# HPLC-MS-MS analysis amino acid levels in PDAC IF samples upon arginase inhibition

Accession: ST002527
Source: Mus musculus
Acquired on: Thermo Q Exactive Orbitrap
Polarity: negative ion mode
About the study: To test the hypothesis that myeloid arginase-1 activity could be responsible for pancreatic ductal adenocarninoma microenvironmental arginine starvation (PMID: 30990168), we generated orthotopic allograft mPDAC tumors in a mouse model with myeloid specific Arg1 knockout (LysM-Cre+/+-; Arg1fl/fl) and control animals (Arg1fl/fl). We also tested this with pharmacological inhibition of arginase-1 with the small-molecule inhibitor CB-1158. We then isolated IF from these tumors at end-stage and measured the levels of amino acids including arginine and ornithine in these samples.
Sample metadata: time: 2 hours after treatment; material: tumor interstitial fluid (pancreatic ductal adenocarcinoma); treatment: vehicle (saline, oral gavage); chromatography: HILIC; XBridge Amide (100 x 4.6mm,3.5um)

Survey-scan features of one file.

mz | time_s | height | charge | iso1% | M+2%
171.0276 | 428 | 2.6e6 | 1 | 4 | -
146.9831 | 428 | 1.7e6 | - | - | -
293.0335 | 428 | 1.6e6 | 1 | 6 | -
162.9571 | 428 | 1.4e6 | - | - | -
89.4175 | 428 | 1.4e6 | - | - | -
88.6358 | 428 | 8.4e5 | - | - | -
187.0420 | 429 | 6.4e7 | 1 | 6 | 3
186.0457 | 429 | 1.5e7 | 1 | 2 | 26
179.0562 | 429 | 6.0e6 | 1 | 7 | -
201.0383 | 429 | 4.5e6 | 1 | 6 | -
217.0119 | 429 | 3.9e6 | 1 | 6 | 6
88.6348 | 429 | 1.2e6 | - | - | -
71.0139 | 429 | 8.6e5 | - | - | -
89.0246 | 431 | 1.2e9 | 1 | 3 | 1
130.0874 | 431 | 2.1e7 | - | - | -
89.4188 | 431 | 8.2e5 | - | - | -
88.6328 | 431 | 7.8e5 | - | - | -
89.4164 | 432 | 1.2e6 | - | - | -
199.0379 | 433 | 4.7e6 | 1 | 6 | 17
89.0024 | 433 | 2.4e6 | - | - | -
89.1128 | 433 | 2.0e6 | - | - | -
89.0483 | 433 | 1.8e6 | - | - | -
88.6340 | 433 | 1.4e6 | - | - | -
223.0823 | 433 | 1.1e6 | 1 | 11 | -
89.0540 | 433 | 8.8e5 | - | - | -
115.0207 | 433 | 8.7e5 | - | - | -
89.0472 | 435 | 2.0e6 | - | - | -
157.0118 | 435 | 7.6e5 | - | - | -
90.0278 | 436 | 2.1e7 | - | - | -
91.0037 | 436 | 1.0e6 | - | - | -
127.0013 | 438 | 2.9e6 | - | - | -
241.0846 | 439 | 1.6e6 | 1 | 11 | -
137.1046 | 442 | 2.2e7 | - | - | -
127.0013 | 442 | 3.8e6 | 1 | 3 | -
142.9753 | 442 | 1.9e6 | 1 | 3 | 8
131.0907 | 442 | 1.3e6 | - | - | -
89.0247 | 445 | 1.8e8 | - | - | -
152.9959 | 445 | 1.3e6 | 1 | 3 | -
127.0014 | 446 | 3.6e6 | - | - | -
137.0357 | 446 | 1.3e6 | 1 | 5 | -
258.0748 | 448 | 9.9e5 | 1 | 10 | 32
256.0594 | 449 | 4.7e6 | 1 | 7 | 30
75.0089 | 449 | 2.5e6 | - | - | -
165.0194 | 449 | 1.8e6 | 1 | 7 | -
121.0296 | 449 | 9.8e5 | - | - | -
154.0577 | 451 | 1.4e7 | - | - | -
148.0439 | 451 | 7.6e6 | 1 | 4 | 3
89.0219 | 451 | 1.2e6 | - | - | -
134.8948 | 452 | 2.8e6 | - | - | -
187.0380 | 452 | 2.0e6 | 1 | 4 | 33
136.8918 | 452 | 8.2e5 | - | - | -
75.0089 | 453 | 9.5e6 | 1 | 2 | 1
61.9883 | 453 | 1.3e6 | - | - | -
119.0350 | 455 | 4.4e6 | - | - | -
127.0014 | 455 | 2.3e6 | - | - | -
142.9987 | 455 | 2.2e6 | 1 | 5 | -
151.0613 | 455 | 1.6e6 | 1 | 6 | -
146.0460 | 459 | 3.1e6 | 1 | 6 | -
156.9909 | 460 | 8.7e6 | - | - | -
217.0031 | 460 | 2.4e6 | 1 | 6 | -
128.0354 | 462 | 2.8e7 | 1 | 5 | 1
61.9883 | 462 | 1.1e6 | - | - | -
134.0492 | 462 | 9.1e5 | - | - | -
190.0940 | 463 | 8.0e6 | - | - | -
180.0668 | 463 | 4.3e6 | 1 | 8 | -
272.0542 | 465 | 1.8e6 | 1 | 9 | 27
116.0718 | 466 | 3.1e7 | 1 | 5 | -
122.0857 | 466 | 1.9e7 | 1 | 0 | -
222.1347 | 466 | 1.6e6 | 1 | 8 | -
79.9574 | 469 | 8.6e5 | - | - | -
60.0171 | 471 | 2.6e6 | - | - | -
271.0039 | 471 | 8.7e5 | - | - | -
221.9844 | 471 | 7.9e5 | 1 | 5 | 9
124.0074 | 472 | 2.4e8 | 1 | 0 | 5
249.0221 | 472 | 1.1e7 | 1 | 3 | 7
125.0107 | 472 | 5.3e6 | - | - | -
125.0068 | 472 | 1.6e6 | - | - | -
79.9574 | 472 | 1.4e6 | - | - | -
286.9780 | 472 | 1.2e6 | 1 | 5 | 12
206.0105 | 472 | 9.1e5 | 1 | 6 | -
89.0247 | 473 | 6.5e7 | - | - | -
105.0193 | 473 | 5.1e6 | 1 | 3 | -
165.0194 | 473 | 1.7e6 | - | - | -
131.0462 | 473 | 7.7e5 | - | - | -
61.0180 | 475 | 1.7e6 | - | - | -
124.0131 | 476 | 1.2e6 | - | - | -
89.0247 | 478 | 6.3e7 | 1 | 3 | -
135.0300 | 481 | 2.1e7 | 1 | 4 | -
114.0561 | 481 | 1.7e7 | 1 | 5 | -
120.0699 | 481 | 8.7e6 | - | - | -
217.0483 | 481 | 4.3e6 | 1 | 6 | 28
175.0249 | 481 | 4.2e6 | 1 | 5 | -
226.9965 | 481 | 3.0e6 | 1 | 5 | -
60.0171 | 481 | 3.0e6 | 1 | 1 | -
147.0299 | 481 | 1.4e6 | - | - | -
181.0719 | 482 | 3.6e6 | 1 | 6 | 1
71.0139 | 482 | 1.4e6 | - | - | -
304.0710 | 482 | 1.4e6 | 1 | 10 | 3
101.0243 | 483 | 4.8e6 | - | - | -
60.0171 | 483 | 3.3e6 | - | - | -
